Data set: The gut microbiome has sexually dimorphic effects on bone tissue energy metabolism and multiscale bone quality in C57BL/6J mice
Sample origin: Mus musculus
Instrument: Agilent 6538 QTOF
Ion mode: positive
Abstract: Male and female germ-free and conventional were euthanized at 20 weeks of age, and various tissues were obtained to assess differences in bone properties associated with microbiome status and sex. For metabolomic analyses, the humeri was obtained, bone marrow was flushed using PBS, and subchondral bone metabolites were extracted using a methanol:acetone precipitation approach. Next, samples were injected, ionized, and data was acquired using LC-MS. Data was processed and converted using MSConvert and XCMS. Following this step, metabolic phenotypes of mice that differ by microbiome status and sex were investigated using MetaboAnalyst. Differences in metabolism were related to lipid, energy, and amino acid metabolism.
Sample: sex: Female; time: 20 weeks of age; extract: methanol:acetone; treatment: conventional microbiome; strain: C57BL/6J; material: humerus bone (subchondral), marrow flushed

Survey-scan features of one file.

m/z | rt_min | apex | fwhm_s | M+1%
132.099 | 21.30 | 2.0e3 | 23 | -
109.099 | 21.30 | 1.7e3 | 30 | -
381.291 | 21.30 | 1.6e3 | 95 | -
248.893 | 21.30 | 1.2e3 | 52 | -
124.036 | 21.30 | 1.2e3 | 23 | -
128.069 | 21.30 | 1.1e3 | 31 | -
108.077 | 21.30 | 1.1e3 | 7 | -
369.345 | 21.30 | 9.0e2 | 14 | -
148.906 | 21.30 | 8.8e2 | 14 | -
158.972 | 21.32 | 2.1e3 | 19 | -
215.083 | 21.32 | 1.7e3 | 41 | -
329.238 | 21.35 | 8.8e2 | 11 | -
257.242 | 21.37 | 4.2e3 | 353 | -
285.276 | 21.37 | 3.7e3 | 16 | -
120.968 | 21.37 | 2.6e3 | 7 | -
323.221 | 21.37 | 1.6e3 | 12 | -
146.077 | 21.37 | 1.4e3 | 68 | -
305.148 | 21.37 | 1.2e3 | 8 | -
259.125 | 21.37 | 1.1e3 | 14 | -
111.940 | 21.41 | 1.5e3 | 16 | -
100.074 | 21.41 | 1.5e3 | 71 | -
250.174 | 21.41 | 1.3e3 | 49 | -
266.165 | 21.44 | 1.1e3 | 15 | -
441.294 | 21.44 | 1.1e3 | 25 | -
291.187 | 21.46 | 1.2e3 | 11 | -
105.068 | 21.46 | 1.0e3 | 10 | -
325.231 | 21.46 | 5.9e2 | 11 | -
126.997 | 21.48 | 1.2e3 | 27 | -
243.888 | 21.55 | 8.5e2 | 10 | -
118.907 | 21.55 | 8.3e2 | 10 | -
218.103 | 21.57 | 1.1e3 | 14 | -
216.120 | 21.62 | 1.0e3 | 12 | -
281.133 | 21.62 | 7.2e2 | 8 | -
291.187 | 21.62 | 7.2e2 | 12 | -
262.918 | 21.69 | 1.4e3 | 22 | -
226.152 | 21.69 | 1.1e3 | 10 | -
269.129 | 21.71 | 1.4e3 | 18 | -
288.918 | 21.71 | 1.1e3 | 42 | -
198.125 | 21.73 | 1.3e3 | 8 | -
356.873 | 21.73 | 9.7e2 | 11 | -
124.307 | 21.73 | 8.1e2 | 10 | -
148.093 | 21.75 | 8.8e2 | 12 | -
393.295 | 21.78 | 6.6e2 | 8 | -
161.101 | 21.82 | 1.2e3 | 20 | -
297.158 | 21.82 | 1.0e3 | 15 | -
104.104 | 21.85 | 1.0e3 | 7 | -
349.176 | 21.87 | 1.4e3 | 12 | -
124.315 | 21.87 | 1.0e3 | 5 | -
267.113 | 21.89 | 1.5e3 | 56 | -
198.121 | 21.89 | 1.2e3 | 14 | -
419.855 | 21.91 | 1.2e3 | 15 | -
142.945 | 21.94 | 1.3e3 | 35 | -
621.746 | 21.96 | 1.4e3 | 16 | -
791.701 | 21.96 | 1.0e3 | 10 | -
110.056 | 21.98 | 1.3e3 | 42 | -
648.769 | 22.00 | 1.6e3 | 12 | -
708.717 | 22.00 | 1.3e3 | 12 | -
250.900 | 22.03 | 4.7e3 | 20 | -
308.859 | 22.03 | 3.2e3 | 20 | -
590.809 | 22.03 | 2.1e3 | 19 | -
733.737 | 22.03 | 1.6e3 | 5 | -
100.074 | 22.03 | 1.3e3 | 8 | -
362.897 | 22.05 | 4.5e3 | 11 | -
420.853 | 22.05 | 3.3e3 | 19 | -
447.872 | 22.05 | 2.7e3 | 12 | -
590.801 | 22.05 | 2.5e3 | 16 | -
393.833 | 22.05 | 2.5e3 | 19 | -
223.878 | 22.05 | 2.1e3 | 25 | -
395.830 | 22.05 | 1.7e3 | 12 | -
478.815 | 22.05 | 1.6e3 | 15 | -
123.054 | 22.05 | 1.6e3 | 7 | -
422.854 | 22.05 | 1.5e3 | 11 | -
623.742 | 22.05 | 1.4e3 | 15 | -
453.786 | 22.05 | 1.2e3 | 12 | -
876.673 | 22.05 | 9.4e2 | 11 | -
368.811 | 22.05 | 9.2e2 | 11 | -
335.872 | 22.07 | 6.0e3 | 22 | -
184.883 | 22.07 | 4.1e3 | 7 | -
505.829 | 22.07 | 3.9e3 | 15 | -
165.922 | 22.07 | 3.7e3 | 15 | -
310.855 | 22.07 | 2.5e3 | 18 | -
281.839 | 22.07 | 1.6e3 | 22 | -
283.833 | 22.07 | 1.4e3 | 23 | -
192.941 | 22.10 | 5.1e3 | 22 | -
277.917 | 22.10 | 5.0e3 | 20 | -
337.870 | 22.10 | 2.4e3 | 18 | -
563.787 | 22.10 | 2.2e3 | 15 | -
158.066 | 22.12 | 2.2e3 | 15 | -
354.840 | 22.12 | 1.7e3 | 15 | -
1221.971 | 22.12 | 1.1e3 | 23 | -
148.084 | 22.14 | 2.6e3 | 15 | -
269.860 | 22.14 | 1.4e3 | 19 | -
192.155 | 22.16 | 4.8e3 | 123 | -
133.072 | 22.16 | 2.1e3 | 22 | -
124.660 | 22.16 | 1.5e3 | 14 | -
124.454 | 22.19 | 3.3e3 | 7 | -
124.477 | 22.19 | 3.0e3 | 12 | -
172.089 | 22.19 | 2.2e3 | 29 | -
124.594 | 22.19 | 2.0e3 | 18 | -
260.925 | 22.19 | 1.7e3 | 14 | -
